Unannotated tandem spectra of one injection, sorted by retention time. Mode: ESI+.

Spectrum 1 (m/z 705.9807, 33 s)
83.0587 <61>; 86.0955 <66>; 204.9739 <70>; 406.0122 <63>; 518.0034 <50>; 531.0113 <65>; 602.0197 <74>; 644.0123 <999>; 645.0139 <153>; 705.9741 <214>

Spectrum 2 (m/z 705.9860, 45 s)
83.0591 <75>; 265.9160 <81>; 351.9983 <101>; 393.9697 <86>; 415.7548 <81>; 531.5908 <78>; 549.7899 <78>; 602.0348 <170>; 644.0109 <999>; 645.0123 <181>

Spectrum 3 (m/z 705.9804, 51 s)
180.0999 <52>; 286.8983 <56>; 494.7692 <56>; 582.0296 <107>; 589.3611 <54>; 622.0345 <87>; 644.0109 <999>; 645.0002 <111>; 646.0178 <78>; 705.9808 <165>

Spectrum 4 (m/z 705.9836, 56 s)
83.0586 <65>; 227.9246 <75>; 244.9476 <57>; 366.3734 <57>; 518.0035 <87>; 579.1319 <65>; 602.0240 <75>; 644.0070 <999>; 645.0084 <125>; 705.9740 <404>

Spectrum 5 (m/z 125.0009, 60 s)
84.9348 <173>; 84.9593 <999>; 102.9712 <310>

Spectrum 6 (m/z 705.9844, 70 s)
86.0962 <235>; 162.9599 <74>; 423.2524 <84>; 449.3797 <101>; 555.8549 <79>; 602.0210 <185>; 622.0276 <84>; 644.0087 <999>; 645.0065 <126>; 705.9808 <707>

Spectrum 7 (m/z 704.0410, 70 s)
83.0231 <51>; 135.0002 <56>; 269.9382 <54>; 351.9799 <73>; 373.9668 <58>; 569.3101 <52>; 602.0083 <116>; 644.0139 <999>; 645.0144 <170>; 662.6214 <56>

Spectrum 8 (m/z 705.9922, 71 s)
83.0617 <58>; 86.0954 <77>; 204.9725 <67>; 456.0058 <64>; 518.7758 <58>; 539.8528 <60>; 602.0135 <54>; 604.0856 <56>; 644.0136 <999>; 645.0192 <152>

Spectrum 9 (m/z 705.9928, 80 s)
86.0971 <61>; 358.9958 <50>; 582.0453 <53>; 602.0134 <112>; 605.4030 <52>; 643.9539 <93>; 644.0111 <999>; 645.0107 <101>; 654.0899 <46>; 705.9874 <153>

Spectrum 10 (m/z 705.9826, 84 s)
83.0571 <85>; 289.9490 <52>; 311.9458 <49>; 393.9726 <52>; 462.0833 <55>; 602.0463 <54>; 623.9313 <73>; 644.0163 <999>; 645.0168 <106>; 705.9879 <366>

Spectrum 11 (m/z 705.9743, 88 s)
388.9590 <51>; 556.9107 <47>; 582.0269 <47>; 594.1283 <48>; 601.9666 <52>; 602.0121 <55>; 643.9452 <48>; 644.0157 <999>; 645.0115 <214>; 705.9766 <355>

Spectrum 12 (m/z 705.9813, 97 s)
342.1758 <88>; 370.9420 <105>; 563.0206 <144>; 602.0187 <179>; 622.0551 <88>; 643.7670 <63>; 644.0159 <999>; 645.0255 <207>; 685.9796 <75>; 705.9838 <146>

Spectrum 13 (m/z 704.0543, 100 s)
356.7883 <95>; 366.9019 <98>; 466.9558 <107>; 541.8085 <107>; 597.9696 <107>; 602.0308 <129>; 603.0181 <98>; 644.0115 <999>; 645.0172 <132>; 677.9755 <141>

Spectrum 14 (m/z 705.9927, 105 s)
87.0552 <67>; 439.0716 <52>; 457.7070 <54>; 562.0287 <67>; 582.0157 <50>; 602.0182 <69>; 643.9298 <58>; 644.0088 <999>; 645.0145 <171>; 678.0023 <50>

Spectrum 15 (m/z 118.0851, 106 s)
115.5030 <59>; 118.0860 <999>

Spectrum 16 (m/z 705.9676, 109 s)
84.0778 <58>; 86.0919 <89>; 296.9402 <50>; 556.1970 <46>; 584.0271 <42>; 602.0172 <151>; 621.4598 <66>; 644.0110 <999>; 644.0748 <46>; 645.0097 <124>

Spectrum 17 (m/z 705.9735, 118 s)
164.9771 <78>; 314.9486 <78>; 589.3390 <98>; 601.9240 <98>; 602.0162 <96>; 644.0092 <999>; 645.0074 <164>; 645.0489 <98>; 647.0090 <161>; 705.9778 <394>

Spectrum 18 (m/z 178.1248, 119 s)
84.9583 <165>; 91.0556 <64>; 100.0779 <59>; 112.9883 <57>; 119.0464 <328>; 132.0042 <54>; 136.0742 <92>; 149.0090 <167>; 152.0010 <45>; 178.1231 <999>

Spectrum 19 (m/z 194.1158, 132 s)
99.9880 <79>; 133.0885 <126>; 135.0424 <186>; 136.9303 <63>; 149.9473 <82>; 155.0349 <88>; 163.9388 <50>; 174.9937 <60>; 177.0070 <69>; 194.1171 <999>

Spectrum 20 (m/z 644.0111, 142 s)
132.9875 <60>; 442.3731 <77>; 475.1570 <60>; 498.1646 <59>; 570.3290 <68>; 602.0104 <59>; 640.7811 <62>; 641.0018 <200>; 641.4993 <59>; 644.0073 <999>

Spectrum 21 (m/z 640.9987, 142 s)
125.0351 <541>; 173.0802 <500>; 269.9368 <520>; 296.9998 <999>; 373.8332 <541>; 475.6654 <520>; 549.9706 <583>; 554.2512 <770>; 585.1172 <583>; 640.9978 <958>

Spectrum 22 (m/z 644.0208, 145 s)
286.0471 <405>; 355.1843 <446>; 356.9282 <419>; 360.9805 <419>; 448.9658 <405>; 459.9727 <486>; 599.0756 <405>; 602.0292 <999>; 603.0652 <513>; 641.0086 <635>

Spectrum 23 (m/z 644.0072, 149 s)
247.9950 <57>; 350.9382 <57>; 391.0874 <74>; 394.9048 <66>; 492.7607 <68>; 562.9818 <68>; 591.1029 <57>; 602.0234 <68>; 640.9924 <137>; 644.0119 <999>

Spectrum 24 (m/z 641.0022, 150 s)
302.8008 <302>; 432.9073 <266>; 445.0237 <238>; 549.9089 <257>; 570.9354 <257>; 582.0336 <266>; 597.4899 <367>; 602.0242 <999>; 631.0001 <238>; 640.9972 <687>

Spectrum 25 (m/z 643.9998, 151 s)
156.0794 <337>; 191.9574 <368>; 381.0136 <316>; 463.9067 <368>; 533.7894 <326>; 602.0184 <484>; 602.0666 <347>; 606.8644 <389>; 641.0087 <999>; 641.4908 <357>

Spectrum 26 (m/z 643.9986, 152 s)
200.9464 <231>; 384.3977 <336>; 453.1964 <288>; 475.0565 <250>; 518.0031 <413>; 546.9227 <423>; 607.0407 <250>; 607.1243 <240>; 624.8335 <307>; 640.9965 <999>

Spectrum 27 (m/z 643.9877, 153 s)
186.0813 <864>; 269.9572 <999>; 274.9519 <621>; 288.9357 <567>; 302.9466 <648>; 318.8192 <648>; 374.9475 <783>; 430.7481 <810>; 499.9964 <675>; 603.0300 <621>

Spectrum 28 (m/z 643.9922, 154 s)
190.9781 <465>; 217.0389 <517>; 271.9673 <396>; 274.9302 <396>; 484.9482 <379>; 489.9531 <379>; 521.9987 <413>; 602.0214 <999>; 640.9930 <465>; 641.5023 <413>

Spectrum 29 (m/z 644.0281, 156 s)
277.0833 <264>; 357.9507 <245>; 397.9782 <245>; 481.8806 <330>; 494.6532 <283>; 534.4720 <283>; 562.0071 <377>; 573.5026 <264>; 602.0223 <302>; 641.0026 <999>

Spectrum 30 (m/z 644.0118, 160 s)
386.9328 <72>; 488.4844 <83>; 522.3876 <79>; 602.0200 <215>; 602.0630 <139>; 622.0413 <67>; 640.9680 <81>; 641.0077 <213>; 641.5050 <111>; 644.0096 <999>

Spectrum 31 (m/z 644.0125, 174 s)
80.9359 <87>; 244.9261 <53>; 280.9419 <62>; 559.5760 <95>; 572.5433 <62>; 602.0059 <113>; 619.9587 <58>; 640.9988 <80>; 641.5101 <100>; 644.0064 <999>

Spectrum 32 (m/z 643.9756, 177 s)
245.8116 <338>; 305.0650 <352>; 398.9190 <436>; 401.0285 <380>; 460.0212 <352>; 581.0637 <450>; 583.5385 <380>; 602.0111 <647>; 611.9001 <422>; 641.0114 <999>

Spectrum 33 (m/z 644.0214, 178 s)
307.9968 <500>; 332.9473 <500>; 333.3723 <514>; 341.2478 <603>; 382.0254 <470>; 517.4501 <470>; 541.8810 <456>; 640.9942 <999>; 641.2667 <588>; 642.3737 <661>

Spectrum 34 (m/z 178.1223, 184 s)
96.0768 <78>; 111.0174 <78>; 119.0499 <415>; 131.0044 <61>; 131.0852 <52>; 149.0145 <151>; 153.9867 <73>; 159.9285 <64>; 178.1241 <999>

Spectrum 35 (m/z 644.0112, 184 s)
174.0623 <74>; 246.8662 <95>; 317.9561 <67>; 418.4237 <131>; 440.9239 <85>; 455.0842 <74>; 490.3245 <92>; 516.2996 <69>; 640.9956 <123>; 644.0106 <999>

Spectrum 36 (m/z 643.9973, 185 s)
196.0048 <454>; 315.1554 <400>; 366.0446 <727>; 369.1147 <545>; 490.9668 <527>; 501.9890 <381>; 508.8149 <581>; 553.3947 <400>; 590.8399 <436>; 641.0092 <999>

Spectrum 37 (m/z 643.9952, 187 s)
189.0395 <609>; 228.9087 <585>; 310.9985 <633>; 331.9528 <804>; 388.0959 <658>; 415.1014 <609>; 465.6506 <682>; 581.1913 <633>; 622.0255 <999>; 640.9914 <926>

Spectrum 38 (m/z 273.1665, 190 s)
88.8834 <83>; 97.0247 <72>; 130.0435 <95>; 166.1311 <72>; 171.0012 <77>; 190.9987 <98>; 229.2170 <100>; 238.9404 <106>; 271.1317 <98>; 273.1689 <999>

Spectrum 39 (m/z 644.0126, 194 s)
154.9423 <78>; 213.0122 <95>; 252.0545 <81>; 299.1070 <87>; 319.1833 <92>; 360.0820 <98>; 490.0079 <95>; 517.0303 <84>; 641.2949 <215>; 644.0100 <999>

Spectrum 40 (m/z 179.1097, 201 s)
84.9599 <685>; 98.9884 <333>; 118.0714 <388>; 119.0490 <999>; 119.0852 <574>; 127.9637 <370>; 136.9328 <388>; 153.9872 <574>; 167.0396 <777>; 175.9888 <574>

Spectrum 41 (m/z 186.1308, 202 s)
75.0254 <80>; 89.0452 <121>; 113.9618 <83>; 126.9537 <111>; 145.1033 <215>; 163.1157 <999>; 163.9396 <118>; 164.1131 <208>; 181.1226 <191>; 186.1304 <184>

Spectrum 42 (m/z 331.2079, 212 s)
113.0616 <44>; 135.1175 <59>; 213.1646 <46>; 245.9253 <53>; 277.2432 <62>; 295.2325 <72>; 303.0063 <72>; 310.3033 <57>; 329.1983 <118>; 331.2089 <999>

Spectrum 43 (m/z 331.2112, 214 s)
117.0708 <86>; 135.0047 <106>; 174.8754 <63>; 201.9355 <66>; 222.1037 <68>; 253.1756 <77>; 270.8563 <72>; 285.1776 <59>; 329.1932 <258>; 331.2106 <999>

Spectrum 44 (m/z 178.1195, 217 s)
91.0515 <651>; 114.9696 <412>; 119.0033 <456>; 119.0472 <999>; 137.9624 <564>; 149.0086 <694>; 149.1311 <543>; 156.9696 <651>; 158.9624 <521>; 169.0771 <933>

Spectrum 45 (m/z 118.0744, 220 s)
78.9831 <999>

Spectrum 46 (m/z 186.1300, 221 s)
120.0952 <143>; 127.0932 <283>; 145.1035 <892>; 151.1199 <104>; 161.9627 <122>; 162.0116 <125>; 163.1180 <999>; 163.9340 <116>; 181.1264 <256>; 186.1313 <405>

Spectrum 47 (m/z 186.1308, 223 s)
79.0184 <69>; 84.9371 <56>; 118.9418 <56>; 145.1059 <184>; 149.0951 <49>; 163.1135 <999>; 163.9675 <48>; 181.1236 <167>; 181.9473 <52>; 186.1279 <128>

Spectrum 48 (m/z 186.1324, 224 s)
121.0679 <100>; 121.0835 <119>; 127.0951 <392>; 145.1029 <322>; 146.0831 <66>; 151.0527 <74>; 163.1148 <999>; 165.0239 <68>; 165.1184 <72>; 181.1259 <261>

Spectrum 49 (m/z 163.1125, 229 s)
77.0080 <576>; 98.9761 <423>; 117.0682 <406>; 135.0481 <593>; 137.0531 <880>; 145.1255 <643>; 149.0655 <914>; 151.0695 <999>; 156.9348 <474>; 163.1097 <965>

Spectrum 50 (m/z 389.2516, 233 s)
117.9927 <46>; 147.1354 <56>; 169.0996 <51>; 177.1164 <72>; 269.1387 <50>; 276.0773 <48>; 337.9492 <53>; 343.1991 <50>; 374.2451 <56>; 389.2507 <999>

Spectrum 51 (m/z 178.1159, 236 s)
91.0566 <562>; 116.0685 <541>; 119.0455 <999>; 130.1640 <583>; 136.0828 <624>; 140.0252 <666>; 154.0722 <645>; 154.9422 <687>; 167.0244 <707>; 172.9560 <624>

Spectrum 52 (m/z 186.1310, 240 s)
93.0340 <81>; 97.9890 <83>; 132.9574 <74>; 145.1045 <116>; 146.9511 <58>; 161.1032 <67>; 163.1141 <999>; 164.1225 <69>; 181.1174 <130>; 186.1314 <197>

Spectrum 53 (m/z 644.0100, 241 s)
133.9758 <106>; 301.0815 <91>; 340.9802 <100>; 344.7826 <94>; 536.9973 <109>; 539.0241 <121>; 586.9924 <103>; 641.0016 <125>; 642.0068 <97>; 644.0158 <999>

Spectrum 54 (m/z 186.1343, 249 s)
75.0233 <59>; 89.0429 <77>; 127.0950 <137>; 145.1042 <359>; 159.0049 <49>; 163.1150 <999>; 164.1202 <162>; 181.1257 <252>; 182.1273 <57>; 186.1335 <220>

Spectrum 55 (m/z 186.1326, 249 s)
79.0173 <56>; 99.0601 <68>; 113.0256 <56>; 127.0925 <318>; 145.0759 <50>; 145.1022 <384>; 156.0654 <48>; 163.1151 <999>; 164.1200 <53>; 181.1264 <288>

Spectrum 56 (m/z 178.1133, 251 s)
75.0435 <388>; 91.0545 <851>; 97.9854 <518>; 119.0491 <999>; 130.9975 <610>; 132.0003 <518>; 135.9275 <370>; 150.0148 <426>; 158.9634 <555>; 167.0340 <610>

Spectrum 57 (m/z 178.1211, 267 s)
91.0549 <55>; 97.9955 <70>; 98.9759 <57>; 119.0507 <214>; 126.9223 <47>; 135.1131 <85>; 135.9237 <50>; 167.0745 <114>; 178.1219 <999>

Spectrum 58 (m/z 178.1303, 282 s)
100.0256 <147>; 118.8769 <112>; 119.0480 <999>; 120.0483 <238>; 148.0604 <189>; 153.0565 <175>; 167.0206 <196>

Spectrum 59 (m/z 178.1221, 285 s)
74.9322 <47>; 91.0557 <86>; 119.0541 <163>; 121.0644 <56>; 131.0070 <54>; 132.0967 <44>; 140.9962 <93>; 149.0173 <63>; 155.9770 <91>; 178.1207 <999>

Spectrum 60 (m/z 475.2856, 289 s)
200.0437 <158>; 228.9862 <102>; 261.9331 <92>; 282.9833 <105>; 321.1742 <96>; 360.0018 <96>; 414.0409 <112>; 450.2469 <109>; 471.7862 <175>; 475.2872 <999>

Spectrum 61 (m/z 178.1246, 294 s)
119.0493 <176>; 142.0646 <65>; 158.9838 <87>; 163.1670 <109>; 169.9653 <71>; 178.1214 <999>

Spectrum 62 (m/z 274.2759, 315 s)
106.0854 <79>; 147.0077 <76>; 160.0203 <94>; 176.9020 <88>; 203.1074 <76>; 218.1139 <85>; 233.8719 <91>; 255.1362 <82>; 256.2675 <115>; 274.2758 <999>

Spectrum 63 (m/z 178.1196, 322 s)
112.9531 <51>; 119.0468 <185>; 136.9307 <67>; 144.0321 <72>; 178.1214 <999>

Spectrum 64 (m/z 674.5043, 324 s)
99.0789 <305>; 147.0051 <314>; 175.0211 <231>; 188.0294 <264>; 233.1665 <231>; 349.2576 <289>; 449.0621 <248>; 457.1443 <297>; 631.0302 <248>; 674.5091 <999>

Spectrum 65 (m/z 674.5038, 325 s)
117.0904 <172>; 184.0753 <158>; 192.1306 <208>; 229.1530 <187>; 371.1645 <165>; 591.0059 <194>; 613.0129 <172>; 647.0830 <187>; 658.4793 <201>; 674.5087 <999>

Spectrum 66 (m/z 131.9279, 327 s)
86.0951 <999>; 90.9044 <102>

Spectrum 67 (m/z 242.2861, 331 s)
85.1014 <107>; 99.1151 <50>; 169.9166 <30>; 177.0254 <53>; 218.0503 <29>; 225.1628 <37>; 242.2868 <999>

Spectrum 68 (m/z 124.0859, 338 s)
123.0887 <80>; 124.0389 <68>; 124.0863 <999>

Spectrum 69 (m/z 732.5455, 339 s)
117.0891 <359>; 175.1275 <222>; 184.0737 <255>; 233.1785 <215>; 408.2994 <183>; 644.0244 <202>; 664.1552 <176>; 691.0524 <202>; 730.7126 <170>; 732.5493 <999>

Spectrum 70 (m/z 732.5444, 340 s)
101.0621 <119>; 117.0901 <245>; 133.9689 <119>; 233.1736 <111>; 291.2233 <100>; 329.1928 <93>; 345.1887 <111>; 545.3729 <115>; 600.4688 <97>; 732.5537 <999>

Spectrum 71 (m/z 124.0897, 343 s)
83.0591 <70>; 124.0868 <999>

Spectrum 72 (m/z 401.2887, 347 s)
115.9597 <158>; 116.9648 <96>; 136.9298 <86>; 220.0521 <82>; 294.1773 <82>; 315.9595 <132>; 316.0013 <79>; 377.0082 <86>; 399.2722 <99>; 401.2874 <999>

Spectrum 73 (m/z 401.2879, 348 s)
151.1455 <66>; 184.0722 <73>; 245.0226 <98>; 264.2704 <69>; 315.9250 <66>; 316.9786 <85>; 342.2469 <69>; 366.9926 <81>; 399.2770 <102>; 401.2849 <999>

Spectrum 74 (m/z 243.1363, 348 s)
169.1240 <387>; 171.0598 <448>; 175.0345 <734>; 201.1911 <469>; 218.0432 <550>; 243.1337 <999>

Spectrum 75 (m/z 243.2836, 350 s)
83.0856 <370>; 85.1027 <999>; 132.9636 <290>; 189.9717 <580>

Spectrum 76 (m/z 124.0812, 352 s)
123.0537 <36>; 123.0884 <110>; 124.0335 <192>; 124.0860 <999>

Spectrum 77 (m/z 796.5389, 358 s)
102.0708 <265>; 184.0724 <221>; 222.7879 <240>; 250.9899 <164>; 406.8818 <164>; 457.0485 <183>; 487.3445 <183>; 518.9261 <164>; 637.7443 <183>; 796.5443 <999>

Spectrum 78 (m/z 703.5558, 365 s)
155.0906 <60>; 184.0728 <999>; 185.0828 <45>; 283.1517 <47>; 435.0131 <51>; 565.5490 <63>; 585.8153 <72>; 680.9974 <89>; 699.4988 <51>; 701.0699 <47>

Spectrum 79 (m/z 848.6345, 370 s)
117.0833 <195>; 184.0726 <203>; 291.2154 <220>; 359.0794 <262>; 397.7133 <262>; 435.9729 <245>; 535.0462 <212>; 593.7584 <254>; 664.6064 <271>; 848.6382 <999>

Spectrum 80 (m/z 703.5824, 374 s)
124.9986 <39>; 159.0988 <44>; 183.9774 <39>; 184.0732 <999>; 185.0717 <82>; 239.1270 <39>; 253.1377 <42>; 332.1849 <45>; 367.2840 <48>; 644.0182 <75>

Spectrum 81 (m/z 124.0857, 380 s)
106.9466 <49>; 107.0586 <89>; 113.9612 <83>; 124.0848 <999>

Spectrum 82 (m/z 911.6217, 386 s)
177.1142 <31>; 179.0100 <34>; 369.9899 <33>; 464.2586 <36>; 582.3394 <44>; 642.5859 <62>; 881.4771 <40>; 907.6453 <87>; 909.6874 <34>; 911.6296 <999>

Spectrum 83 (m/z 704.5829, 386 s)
86.0956 <51>; 115.9614 <45>; 126.0046 <46>; 184.0730 <999>; 185.0729 <233>; 254.1470 <62>; 563.4889 <62>; 591.1724 <48>; 702.5064 <63>; 704.5809 <182>

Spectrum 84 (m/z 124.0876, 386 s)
115.9617 <41>; 124.0871 <999>

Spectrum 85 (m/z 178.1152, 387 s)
91.0502 <193>; 97.9923 <153>; 119.0491 <999>; 141.0045 <114>

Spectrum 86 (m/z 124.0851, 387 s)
123.0919 <200>; 124.0382 <122>; 124.0633 <76>; 124.0860 <999>

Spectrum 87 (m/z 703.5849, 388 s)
107.0476 <39>; 168.1053 <38>; 171.0196 <32>; 184.0345 <36>; 184.0732 <999>; 215.1426 <50>; 228.9528 <36>; 325.2721 <31>; 703.5782 <280>

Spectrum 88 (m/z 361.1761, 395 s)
145.0318 <69>; 158.9523 <88>; 203.0214 <53>; 274.1306 <51>; 278.1497 <80>; 327.2767 <77>; 359.2551 <112>; 361.1753 <999>

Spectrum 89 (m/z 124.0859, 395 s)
107.0591 <42>; 124.0863 <999>

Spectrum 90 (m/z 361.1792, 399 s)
89.0592 <59>; 95.0124 <108>; 125.0346 <70>; 138.0009 <42>; 195.1169 <64>; 221.2020 <51>; 233.2959 <42>; 341.2560 <97>; 342.0035 <45>; 361.1768 <999>

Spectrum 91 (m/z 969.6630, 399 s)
245.1421 <80>; 268.0848 <74>; 316.8395 <83>; 467.1769 <71>; 470.3039 <71>; 680.9807 <88>; 723.8933 <77>; 800.8818 <83>; 966.5249 <100>; 969.6719 <999>

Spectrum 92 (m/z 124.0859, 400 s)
83.0606 <98>; 124.0860 <999>

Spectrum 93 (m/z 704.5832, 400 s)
89.0586 <38>; 124.9992 <41>; 131.0722 <37>; 184.0733 <999>; 185.0744 <63>; 225.2216 <36>; 282.2797 <42>; 563.5002 <61>; 687.5494 <47>; 704.5806 <123>

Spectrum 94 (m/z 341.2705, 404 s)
95.0162 <718>; 106.0861 <743>; 184.0750 <641>; 207.8910 <487>; 237.1168 <436>; 259.0475 <589>; 315.9138 <999>; 323.2494 <692>; 324.7568 <589>; 325.1045 <820>

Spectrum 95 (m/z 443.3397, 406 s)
126.0814 <72>; 133.0845 <59>; 158.9563 <74>; 177.0195 <124>; 200.0748 <57>; 229.1231 <69>; 279.1380 <77>; 327.7913 <64>; 441.7736 <89>; 443.3364 <999>

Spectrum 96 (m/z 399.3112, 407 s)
211.9008 <62>; 221.1873 <57>; 235.1276 <53>; 250.2532 <46>; 332.1423 <57>; 372.2345 <73>; 382.4011 <46>; 383.4099 <51>; 397.1161 <60>; 399.3101 <999>

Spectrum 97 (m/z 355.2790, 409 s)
75.0260 <104>; 97.0434 <58>; 99.0617 <98>; 121.0646 <54>; 184.0742 <105>; 199.0368 <54>; 230.1422 <71>; 313.2971 <111>; 331.3032 <416>; 355.2809 <999>

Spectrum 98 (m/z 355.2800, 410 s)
77.0025 <40>; 79.0026 <46>; 107.0514 <40>; 167.1212 <43>; 265.2809 <60>; 313.3062 <46>; 331.3000 <194>; 332.2971 <46>; 353.2758 <65>; 355.2819 <999>

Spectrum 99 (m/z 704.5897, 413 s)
86.0963 <58>; 124.9977 <38>; 184.0727 <999>; 185.0783 <31>; 704.5862 <50>

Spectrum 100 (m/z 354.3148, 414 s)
75.0271 <245>; 77.0079 <203>; 99.0625 <180>; 113.0795 <323>; 117.0731 <197>; 147.0823 <377>; 148.0849 <215>; 167.1813 <203>; 313.2920 <586>; 331.3046 <999>

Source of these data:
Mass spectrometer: maXis
Study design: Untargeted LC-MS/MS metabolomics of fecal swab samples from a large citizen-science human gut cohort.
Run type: blank
Project: AmericanGut3K dataset
